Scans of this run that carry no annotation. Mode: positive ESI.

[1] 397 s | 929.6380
mz <- c(193.1372, 195.0077, 295.1710, 313.1853, 375.1385, 376.1435, 393.1511, 394.1548, 537.5035)
intensity <- c(13.4, 3.4, 17.8, 5.8, 56.4, 4.9, 100.0, 14.5, 5.1)

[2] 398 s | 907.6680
mz <- c(83.0887, 95.0874, 109.1025, 239.2446, 353.1523, 371.1683, 537.5019, 538.5024, 539.4991, 561.3734)
intensity <- c(5.8, 5.4, 5.5, 7.9, 4.5, 16.5, 100.0, 39.3, 6.3, 3.9)

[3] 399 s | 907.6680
mz <- c(83.0873, 95.0914, 97.1060, 109.1085, 123.1247, 291.2030, 371.1700, 537.5035, 538.5046)
intensity <- c(3.1, 5.9, 3.5, 3.3, 3.4, 4.9, 21.8, 100.0, 26.5)

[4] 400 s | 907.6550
mz <- c(95.0911, 97.1042, 109.1063, 154.1290, 371.1682, 537.5022, 538.5073)
intensity <- c(7.5, 5.6, 8.7, 3.3, 30.8, 100.0, 36.8)

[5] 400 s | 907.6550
mz <- c(95.0884, 109.1071, 123.1232, 125.1371, 137.1352, 151.1565, 239.2461, 353.1604, 371.1718, 537.5048, 538.5113)
intensity <- c(8.5, 3.1, 3.1, 4.1, 4.8, 4.5, 4.8, 5.3, 15.7, 100.0, 20.5)

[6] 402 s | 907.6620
mz <- c(95.0913, 123.1199, 154.1294, 284.0934, 291.1964, 313.2895, 339.2237, 371.1720, 372.1832, 537.4991, 538.5048, 539.5107, 567.3091)
intensity <- c(10.0, 6.1, 3.8, 4.0, 3.6, 4.5, 4.3, 34.8, 3.5, 100.0, 39.3, 9.0, 3.0)

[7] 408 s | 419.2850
mz <- c(108.9989, 112.0551, 125.1028, 133.1056, 137.1317, 142.0620, 142.9744, 194.1023, 211.1278, 260.1404, 268.1204, 293.1407, 294.1534, 319.2335, 376.3389, 419.2874)
intensity <- c(4.7, 20.5, 4.9, 4.9, 4.9, 14.5, 5.3, 9.6, 6.0, 7.9, 6.6, 4.9, 5.1, 4.9, 16.6, 100.0)

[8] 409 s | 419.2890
mz <- c(83.0861, 84.0834, 87.0471, 98.9830, 137.0721, 137.1156, 143.0731, 155.0765, 171.0727, 178.1240, 242.1887, 293.1455, 294.2690, 313.3322, 314.3127, 330.7466, 377.3208, 419.2915)
intensity <- c(6.3, 7.2, 6.6, 5.5, 5.3, 5.5, 5.9, 7.4, 13.3, 5.7, 5.9, 5.5, 5.5, 5.9, 8.5, 6.1, 6.1, 100.0)

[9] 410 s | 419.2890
mz <- c(109.1053, 141.0081, 142.0681, 143.0746, 143.1378, 149.0632, 155.0797, 159.1315, 171.0645, 172.0903, 200.1644, 237.1360, 283.8585, 293.1425, 347.2084, 347.3138, 376.3264, 419.2911)
intensity <- c(4.4, 4.4, 20.2, 4.0, 4.4, 4.2, 4.0, 4.8, 14.1, 4.4, 4.2, 5.3, 10.3, 5.9, 4.4, 6.8, 4.2, 100.0)

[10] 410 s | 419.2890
mz <- c(67.0586, 84.0841, 89.0658, 91.0590, 97.0330, 142.0528, 155.0737, 158.0668, 171.0695, 250.1832, 276.1292, 293.1555, 293.2827, 334.1839, 341.2880, 376.3160, 376.3322, 419.2867)
intensity <- c(3.2, 3.2, 3.9, 11.1, 5.1, 11.4, 3.9, 4.2, 6.1, 3.5, 4.9, 3.5, 4.3, 3.2, 4.0, 4.2, 3.5, 100.0)

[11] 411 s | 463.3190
mz <- c(68.0264, 81.0734, 91.0585, 93.0743, 111.0419, 119.0899, 133.1074, 155.0727, 156.0831, 199.1534, 215.1026, 235.1611, 276.8194, 337.1670, 347.8354, 348.8152, 377.2037, 463.3156)
intensity <- c(3.5, 3.5, 4.5, 4.3, 5.8, 3.7, 6.0, 8.0, 5.3, 4.0, 7.9, 3.7, 5.2, 3.1, 9.1, 2.8, 17.5, 100.0)

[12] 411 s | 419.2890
mz <- c(84.0847, 88.0223, 91.0585, 92.0596, 112.0559, 122.1011, 150.0729, 155.0750, 171.0699, 185.9550, 202.9674, 233.1130, 273.1318, 293.1426, 294.1570, 333.1785, 333.9176, 419.2902)
intensity <- c(3.6, 7.9, 11.6, 4.1, 15.4, 3.6, 4.6, 9.0, 4.2, 5.8, 3.9, 3.9, 3.8, 7.5, 5.3, 3.8, 3.9, 100.0)

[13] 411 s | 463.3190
mz <- c(91.0600, 95.0907, 112.0581, 119.0963, 123.0822, 127.0395, 139.0763, 156.0770, 181.0981, 183.1264, 198.1387, 215.0921, 322.1894, 337.1483, 337.1781, 377.2013, 378.2094, 463.3160)
intensity <- c(4.6, 3.2, 3.6, 6.0, 10.3, 9.3, 5.8, 8.1, 6.5, 2.7, 3.2, 5.2, 3.2, 3.4, 5.3, 9.5, 3.3, 100.0)

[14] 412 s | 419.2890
mz <- c(90.0565, 91.0594, 107.0585, 111.0438, 135.1279, 142.0669, 155.0740, 157.0674, 171.0718, 254.1693, 294.1501, 307.2267, 326.8984, 333.1744, 336.8756, 341.2909, 376.3287, 419.2900)
intensity <- c(2.8, 27.4, 2.9, 6.6, 3.4, 10.3, 3.0, 3.1, 5.6, 3.6, 5.2, 2.7, 5.4, 4.8, 5.8, 3.5, 4.9, 100.0)

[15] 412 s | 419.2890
mz <- c(84.0931, 91.0578, 97.0265, 112.0498, 115.0650, 120.0686, 155.0774, 184.9555, 185.1382, 202.9632, 293.1442, 294.1495, 333.1620, 333.1884, 376.3396, 380.0701, 402.3756, 419.2874)
intensity <- c(1.9, 24.6, 2.2, 12.2, 2.4, 3.1, 6.4, 2.8, 2.1, 2.4, 6.8, 4.7, 1.7, 3.1, 1.6, 4.4, 1.6, 100.0)

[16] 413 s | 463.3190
mz <- c(91.0582, 98.0406, 107.0944, 112.0571, 127.0346, 142.0659, 144.0940, 145.1094, 199.0938, 215.0957, 240.0737, 331.3802, 337.1658, 347.8351, 365.8288, 374.3135, 377.1992, 463.3164)
intensity <- c(2.1, 1.5, 1.6, 2.0, 1.7, 1.6, 2.7, 2.2, 6.6, 2.1, 2.0, 1.4, 6.7, 3.2, 1.3, 1.5, 11.3, 100.0)

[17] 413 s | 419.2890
mz <- c(83.0163, 91.0587, 112.0575, 121.0156, 142.0656, 149.0629, 171.0751, 181.1201, 184.9533, 186.9512, 193.0939, 256.0305, 277.0746, 293.1470, 333.1810, 334.1755, 374.3117, 419.2889)
intensity <- c(3.9, 32.3, 8.5, 2.6, 4.5, 3.7, 4.0, 3.0, 3.3, 2.6, 3.0, 2.5, 2.5, 2.5, 2.6, 3.1, 3.7, 100.0)

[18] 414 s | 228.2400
mz <- c(67.0577, 68.0615, 72.0485, 99.9671, 100.0769, 101.0795, 102.0964, 103.1412, 109.0782, 116.1122, 117.1158, 130.0806, 130.1266, 132.9153, 144.1434, 155.0670, 185.0704, 228.2395)
intensity <- c(7.0, 7.8, 60.3, 7.0, 18.8, 59.7, 21.6, 10.2, 5.6, 15.2, 14.2, 5.8, 16.0, 6.8, 13.4, 5.6, 5.8, 100.0)

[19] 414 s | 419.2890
mz <- c(91.0584, 92.0614, 121.0113, 155.0739, 171.0702, 184.9581, 185.9611, 196.1111, 253.7718, 256.0226, 292.1439, 293.1507, 294.1422, 299.9455, 333.1786, 355.9129, 375.6640, 419.2897)
intensity <- c(55.4, 2.4, 5.0, 2.2, 5.3, 8.5, 2.1, 1.8, 1.8, 5.3, 4.0, 7.6, 1.9, 1.9, 4.7, 2.0, 1.8, 100.0)

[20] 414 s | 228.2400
mz <- c(97.9732, 100.0789, 101.9728, 102.0957, 108.0952, 109.1106, 115.0539, 115.1008, 116.1109, 130.1256, 136.9498, 149.0711, 168.0905, 171.1200, 182.1169, 183.0880, 228.2380)
intensity <- c(7.6, 8.9, 5.1, 11.0, 4.9, 5.4, 11.2, 5.6, 18.3, 12.3, 6.0, 11.0, 5.8, 15.2, 7.8, 7.8, 100.0)

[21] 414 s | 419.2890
mz <- c(91.0581, 92.0606, 111.0471, 121.0187, 142.0659, 171.0651, 181.1053, 184.9568, 187.0771, 256.0238, 293.1427, 333.1790, 334.1837, 374.3076, 376.3234, 419.2894)
intensity <- c(54.2, 4.3, 2.4, 4.8, 1.9, 6.0, 1.7, 2.6, 2.0, 3.5, 7.1, 6.4, 2.0, 1.9, 3.9, 100.0)

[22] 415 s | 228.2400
mz <- c(67.0600, 72.0480, 84.0555, 84.0815, 85.1050, 87.0684, 89.9490, 93.0768, 100.0776, 101.0845, 102.0967, 103.0942, 107.0890, 116.1116, 116.9280, 148.0874, 150.0189, 228.2360)
intensity <- c(5.4, 12.5, 5.2, 9.1, 7.3, 5.7, 6.6, 10.4, 16.3, 6.1, 14.5, 10.4, 9.3, 26.7, 5.2, 5.9, 5.2, 100.0)

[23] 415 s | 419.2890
mz <- c(91.0590, 92.0626, 98.0398, 121.0135, 142.0676, 154.9894, 155.0686, 171.0711, 184.9570, 187.0830, 199.1025, 293.1460, 333.1814, 334.1806, 376.3221, 376.3576, 380.0589, 419.2891)
intensity <- c(16.3, 3.6, 0.9, 1.8, 1.1, 0.9, 1.2, 2.7, 4.7, 1.4, 1.2, 4.6, 7.0, 1.1, 1.0, 1.2, 1.4, 100.0)

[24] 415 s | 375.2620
mz <- c(121.0363, 127.0409, 131.0907, 149.1454, 171.0792, 210.1297, 214.0567, 219.1237, 248.1101, 249.1148, 304.1671, 340.8571, 364.7767, 375.2575)
intensity <- c(10.2, 4.4, 9.0, 5.2, 9.6, 4.8, 5.4, 4.8, 8.0, 15.6, 5.0, 18.0, 10.6, 100.0)

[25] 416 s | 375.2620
mz <- c(67.0206, 81.0767, 82.0752, 84.0868, 111.0453, 143.0927, 150.0677, 156.0847, 169.1057, 213.1341, 226.1692, 249.1199, 261.8116, 287.8495, 289.8364, 304.1765, 360.3476, 375.2625)
intensity <- c(3.2, 2.9, 3.2, 4.7, 4.7, 3.5, 3.4, 9.3, 2.7, 2.7, 3.0, 10.1, 2.7, 2.7, 2.9, 2.7, 3.2, 100.0)

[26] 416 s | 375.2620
mz <- c(63.9446, 78.9910, 95.0505, 105.0743, 117.0121, 123.1146, 127.0413, 129.0646, 168.0868, 181.1755, 185.0971, 206.8212, 235.1318, 235.1692, 249.1266, 254.0909, 317.3070, 375.2620)
intensity <- c(2.1, 2.8, 2.4, 2.1, 2.4, 5.2, 5.3, 2.4, 2.3, 2.3, 2.3, 2.1, 13.3, 2.1, 5.0, 6.8, 2.7, 100.0)

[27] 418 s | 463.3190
mz <- c(91.0567, 93.0699, 105.0762, 111.0464, 112.0503, 127.0396, 129.0757, 135.0842, 140.0872, 156.0827, 171.1303, 177.1028, 215.0983, 252.1752, 337.1739, 347.8309, 348.8132, 463.3181)
intensity <- c(7.5, 3.8, 19.2, 5.0, 4.6, 11.7, 3.3, 5.4, 3.3, 3.3, 3.9, 3.3, 8.5, 10.2, 12.6, 5.0, 8.9, 100.0)

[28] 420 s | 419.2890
mz <- c(83.0130, 88.0421, 91.0592, 98.0375, 142.0645, 155.0801, 171.0739, 195.0612, 210.1416, 240.2438, 247.0836, 293.1494, 298.0298, 301.6929, 330.1801, 333.1779, 406.8071, 419.2890)
intensity <- c(1.3, 1.2, 1.3, 1.2, 4.9, 2.4, 1.4, 2.9, 1.2, 1.1, 1.5, 12.3, 1.2, 2.6, 1.6, 5.8, 2.2, 100.0)

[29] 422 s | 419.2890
mz <- c(68.0287, 108.0888, 112.0567, 127.0445, 137.0706, 142.0693, 143.0832, 151.0154, 155.0724, 171.0677, 199.0927, 250.9518, 293.1476, 294.1493, 334.1608, 361.2044, 388.7882, 419.2873)
intensity <- c(2.1, 2.6, 4.8, 1.6, 2.2, 3.3, 3.8, 1.6, 2.0, 1.7, 1.6, 3.3, 7.0, 2.5, 1.6, 3.5, 2.3, 100.0)

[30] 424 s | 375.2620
mz <- c(91.0589, 111.0446, 146.0732, 150.1387, 157.0874, 208.1414, 220.0912, 225.2483, 246.1229, 276.1414, 276.8438, 285.1603, 303.1729, 319.1618, 339.8724, 357.1430, 359.2415, 375.2612)
intensity <- c(5.5, 6.5, 6.3, 5.5, 5.1, 4.6, 5.5, 4.9, 4.4, 17.9, 4.4, 6.7, 9.1, 11.6, 8.0, 4.6, 4.6, 100.0)

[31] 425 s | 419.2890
mz <- c(81.0718, 91.0618, 134.1000, 141.9799, 142.0621, 170.9636, 181.1057, 293.1507, 294.1462, 298.8746, 334.1895, 374.3099, 375.0312, 375.1495, 376.3235, 377.1847, 404.1140, 419.2905)
intensity <- c(5.0, 4.8, 21.0, 5.0, 4.8, 4.8, 5.5, 9.9, 7.1, 4.8, 6.9, 5.2, 5.5, 11.3, 4.8, 10.3, 7.3, 100.0)

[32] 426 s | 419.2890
mz <- c(70.0742, 91.0627, 123.1250, 131.0845, 139.1141, 142.0613, 150.9218, 156.1495, 159.0924, 204.1249, 253.9433, 278.8695, 293.1407, 294.1378, 316.8283, 374.2071, 374.3169, 419.2896)
intensity <- c(7.2, 12.5, 4.0, 8.1, 4.4, 6.8, 4.4, 4.0, 4.0, 11.2, 5.8, 6.8, 4.9, 5.4, 6.1, 5.3, 5.1, 100.0)

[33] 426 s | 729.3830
mz <- c(107.0853, 168.0820, 184.1052, 238.0766, 255.0960, 273.1106, 343.1724, 376.3035, 409.2317, 418.2494, 425.3217, 447.2067, 497.1536, 497.2848, 498.2892, 630.4189, 639.3532, 729.3770)
intensity <- c(7.3, 12.6, 12.1, 3.8, 4.6, 9.6, 4.4, 4.4, 13.3, 4.6, 4.6, 6.3, 12.3, 63.0, 8.9, 9.8, 4.8, 100.0)

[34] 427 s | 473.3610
mz <- c(79.0521, 95.0869, 107.0954, 133.1157, 176.0826, 176.1165, 193.9901, 199.1395, 243.1268, 245.2183, 279.0841, 285.0308, 306.1192, 323.2108, 324.3664, 331.2218, 418.8476, 473.3596)
intensity <- c(1.7, 5.9, 2.4, 2.0, 16.8, 1.6, 1.5, 2.4, 1.6, 1.6, 1.5, 1.6, 1.6, 1.9, 1.6, 2.5, 1.7, 100.0)

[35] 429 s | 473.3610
mz <- c(91.0558, 95.0865, 105.0827, 120.0953, 145.1155, 165.1329, 188.0666, 218.0829, 242.2042, 285.1896, 305.1602, 305.1776, 317.0090, 319.1486, 335.1722, 353.1889, 458.3449, 473.3590)
intensity <- c(1.7, 3.5, 1.4, 3.1, 1.4, 1.4, 1.5, 1.5, 5.0, 1.4, 3.3, 2.0, 4.5, 6.1, 2.1, 1.5, 1.7, 100.0)

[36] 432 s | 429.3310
mz <- c(89.0628, 91.0602, 103.0621, 120.9823, 125.1369, 138.9998, 184.0317, 191.0391, 196.1168, 219.0544, 240.2463, 248.9034, 332.8240, 344.7222, 347.8263, 376.0599, 422.9246, 429.3266)
intensity <- c(2.4, 3.1, 2.4, 2.9, 4.5, 2.3, 2.6, 2.4, 3.0, 2.9, 2.2, 2.3, 2.2, 2.3, 10.1, 2.6, 2.2, 100.0)

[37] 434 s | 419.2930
mz <- c(83.0118, 114.0760, 117.0719, 142.0836, 153.0858, 167.0754, 263.1772, 342.8163, 347.2066, 374.3295, 375.3187, 376.3185, 419.2914)
intensity <- c(13.8, 10.2, 5.2, 9.3, 6.3, 5.9, 5.0, 5.0, 8.1, 33.0, 5.9, 5.2, 100.0)

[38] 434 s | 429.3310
mz <- c(62.8917, 79.0547, 136.9771, 138.9933, 182.1184, 184.0808, 220.1844, 231.8791, 247.1657, 285.2732, 295.0362, 298.9269, 341.3094, 347.8241, 349.8253, 365.8309, 409.2011, 429.3279)
intensity <- c(2.2, 5.4, 3.1, 2.5, 2.2, 2.7, 3.0, 2.4, 2.7, 2.4, 2.3, 2.3, 2.9, 12.0, 2.4, 2.3, 3.2, 100.0)

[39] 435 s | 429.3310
mz <- c(102.0594, 121.0627, 122.9917, 171.1624, 211.0931, 230.0958, 282.1418, 327.1244, 343.7462, 347.8189, 348.8232, 365.8310, 429.3275)
intensity <- c(3.6, 3.0, 3.2, 4.1, 3.7, 4.7, 3.2, 3.7, 5.8, 12.8, 6.3, 3.4, 100.0)

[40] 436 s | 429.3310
mz <- c(72.0840, 77.0444, 79.0604, 95.0929, 138.9954, 145.1057, 157.1098, 241.1099, 274.0383, 283.0024, 283.8616, 303.0934, 330.8103, 346.8363, 347.8314, 348.8330, 421.1387, 429.3309)
intensity <- c(4.7, 5.8, 4.0, 4.0, 5.7, 4.6, 6.9, 4.4, 9.5, 4.4, 7.7, 4.6, 7.3, 5.7, 10.8, 8.9, 14.1, 100.0)

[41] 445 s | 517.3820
mz <- c(84.0371, 145.0933, 177.1394, 182.1252, 198.1410, 206.1662, 260.1091, 289.8441, 292.2399, 336.0436, 338.8334, 379.0809, 392.1236, 423.2711, 444.2394, 456.8051, 458.8027, 517.3879)
intensity <- c(2.0, 1.4, 1.4, 2.0, 2.2, 2.2, 2.1, 1.6, 2.0, 1.7, 2.1, 1.5, 2.8, 1.8, 1.6, 2.4, 2.6, 100.0)

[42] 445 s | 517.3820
mz <- c(86.0935, 120.9797, 217.0658, 218.0615, 247.1010, 300.1630, 305.3009, 316.1821, 363.2043, 370.1110, 425.2993, 425.7991, 435.3078, 474.8481, 517.3846)
intensity <- c(7.5, 1.7, 2.5, 4.7, 2.7, 2.0, 2.2, 1.7, 2.3, 2.3, 1.7, 2.4, 2.9, 1.7, 100.0)

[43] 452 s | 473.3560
mz <- c(67.0589, 73.0532, 81.0766, 84.0865, 91.0631, 93.0774, 114.1035, 116.0778, 163.1500, 222.0988, 244.1899, 248.0766, 317.2896, 346.2071, 390.1136, 426.2257, 459.2444, 473.3612)
intensity <- c(4.7, 6.2, 4.5, 8.5, 13.4, 4.7, 4.5, 4.9, 5.7, 18.5, 5.5, 6.1, 6.8, 4.5, 4.9, 7.9, 5.5, 100.0)

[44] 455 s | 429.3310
mz <- c(98.9870, 135.0866, 138.9922, 139.0465, 154.9880, 157.0766, 188.1125, 252.1312, 318.0621, 325.3347, 337.0415, 347.8080, 347.8269, 348.8337, 365.8592, 390.0796, 396.1636, 429.3289)
intensity <- c(4.7, 3.1, 2.5, 3.1, 2.7, 4.3, 2.4, 3.0, 3.2, 2.5, 3.0, 2.6, 6.5, 14.4, 2.4, 2.6, 2.4, 100.0)

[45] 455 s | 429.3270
mz <- c(113.0277, 129.9621, 138.9959, 144.0484, 206.1679, 210.9007, 284.2626, 302.3038, 307.8587, 307.8749, 311.3076, 318.0638, 324.3312, 332.8136, 347.7972, 347.8290, 366.8520, 411.3347)
intensity <- c(17.4, 16.0, 52.8, 17.4, 16.0, 16.0, 15.3, 16.7, 19.4, 17.4, 44.4, 31.2, 16.7, 62.5, 25.7, 100.0, 15.3, 15.3)

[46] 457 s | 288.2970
mz <- c(70.0664, 71.0705, 88.0788, 91.0559, 95.0833, 106.0934, 108.0932, 116.0702, 120.0870, 123.0887, 132.9160, 138.9569, 140.9728, 157.9654, 168.9279, 184.9411, 191.0978, 229.8946)
intensity <- c(27.8, 10.0, 100.0, 10.4, 14.1, 9.5, 10.8, 10.8, 12.9, 10.4, 12.0, 29.9, 20.8, 9.5, 9.5, 17.0, 16.2, 10.8)

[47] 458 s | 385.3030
mz <- c(72.0508, 81.0778, 83.0892, 107.0954, 109.1039, 115.0586, 122.0629, 136.1197, 209.1205, 223.1369, 258.9077, 281.0509, 287.8643, 334.2170, 385.3033)
intensity <- c(8.2, 4.6, 4.9, 4.0, 4.0, 6.4, 4.4, 4.0, 20.0, 4.2, 4.6, 4.2, 4.0, 5.3, 100.0)

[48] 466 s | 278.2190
mz <- c(55.9339, 77.0407, 107.0836, 108.9162, 132.9085, 133.9188, 136.9015, 137.0472, 149.9147, 150.9253, 151.9246, 167.9184, 168.9252, 171.1221, 173.0610, 195.9258, 200.9202, 201.0508)
intensity <- c(35.2, 23.9, 10.2, 7.2, 44.6, 100.0, 7.2, 7.4, 46.0, 13.8, 14.6, 28.1, 7.4, 8.8, 11.8, 16.8, 8.5, 27.3)

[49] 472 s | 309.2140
mz <- c(208.8963, 209.8810, 210.8856, 211.8757, 227.8889, 228.8873, 229.8938, 251.9132, 268.9246)
intensity <- c(3.2, 100.0, 16.2, 7.3, 17.3, 3.6, 6.3, 3.1, 4.6)

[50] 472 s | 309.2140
mz <- c(179.0996, 192.8744, 193.8736, 209.8804, 209.9068, 210.8850, 211.8763, 227.8910, 229.8808, 245.9084, 250.9097, 251.9063, 268.9201)
intensity <- c(3.7, 5.9, 3.8, 100.0, 6.1, 23.4, 7.1, 29.9, 4.2, 16.6, 13.9, 3.7, 9.8)

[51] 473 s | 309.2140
mz <- c(192.8789, 207.8831, 209.8797, 209.9260, 210.8799, 227.8933, 228.8922, 230.8881, 245.9027, 250.9066, 251.9154, 252.9095, 268.9110, 269.9203)
intensity <- c(5.7, 3.6, 100.0, 4.8, 26.1, 30.7, 9.8, 4.0, 10.9, 6.2, 5.4, 4.8, 4.2, 3.8)

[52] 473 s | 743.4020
mz <- c(85.0686, 93.0682, 109.0354, 110.0850, 127.0439, 139.0813, 167.0357, 269.1001, 269.1190, 403.2226, 409.2357, 431.0333, 497.2854, 498.2833, 512.3045, 570.3026, 665.6317, 743.4075)
intensity <- c(5.5, 3.9, 7.8, 6.3, 4.2, 6.2, 3.9, 5.9, 15.8, 4.0, 4.0, 4.0, 45.8, 17.1, 3.8, 5.8, 4.2, 100.0)

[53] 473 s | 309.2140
mz <- c(69.0749, 91.0575, 146.0611, 209.8802, 210.8828, 211.8811, 227.8937, 228.9066, 246.9084, 250.9089)
intensity <- c(4.6, 5.3, 3.3, 100.0, 14.4, 11.1, 34.4, 7.5, 3.2, 7.9)

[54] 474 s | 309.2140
mz <- c(116.1412, 192.8837, 207.8862, 209.8808, 210.8860, 211.8790, 212.8943, 224.1524, 227.8945, 245.9053, 246.9048, 250.9152, 296.8205)
intensity <- c(3.6, 4.0, 3.7, 100.0, 23.1, 4.3, 5.5, 3.6, 35.6, 4.9, 3.9, 3.7, 12.2)

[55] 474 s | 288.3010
mz <- c(85.1038, 88.0800, 91.0584, 92.0677, 102.0960, 106.0897, 109.0678, 139.9698, 149.9112, 156.9855, 177.9853, 200.9321)
intensity <- c(5.9, 12.3, 100.0, 10.4, 17.8, 25.1, 5.7, 5.5, 5.5, 5.2, 17.1, 5.2)

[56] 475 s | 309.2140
mz <- c(99.9262, 163.1323, 192.8821, 209.8821, 210.8804, 211.8825, 227.8895, 228.9048, 229.8914, 250.9125)
intensity <- c(4.0, 5.9, 7.7, 100.0, 10.5, 5.1, 30.6, 7.3, 3.5, 9.4)

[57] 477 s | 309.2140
mz <- c(98.0998, 121.9619, 161.0984, 192.8783, 194.8696, 209.8805, 210.0908, 210.8843, 211.8722, 211.8878, 227.8922, 228.8863, 229.9060, 245.8913, 245.9128, 251.9087, 267.2297, 268.9278)
intensity <- c(3.6, 5.0, 3.9, 5.9, 4.8, 100.0, 3.7, 21.4, 6.1, 4.1, 66.3, 6.2, 3.6, 4.9, 10.3, 3.5, 4.1, 14.5)

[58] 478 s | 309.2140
mz <- c(136.1269, 209.8820, 210.8840, 211.8854, 227.8885, 250.9088, 252.9050, 268.9120, 270.9213)
intensity <- c(4.8, 100.0, 23.1, 7.4, 12.6, 7.5, 3.2, 3.6, 5.3)

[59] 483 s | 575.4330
mz <- c(107.0965, 108.0608, 110.0781, 152.0693, 183.1759, 218.1606, 220.8076, 298.0643, 304.3232, 362.0188, 393.2267, 427.9365, 453.3091, 455.3559, 456.8122, 482.8040, 496.0530, 575.4288)
intensity <- c(1.0, 0.8, 0.8, 0.7, 0.7, 1.1, 0.9, 3.3, 1.1, 0.8, 1.8, 1.1, 0.9, 0.9, 0.8, 0.8, 1.2, 100.0)

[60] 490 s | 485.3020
mz <- c(91.0586, 104.0672, 105.0743, 133.1062, 134.1086)
intensity <- c(61.9, 4.9, 12.1, 100.0, 6.1)
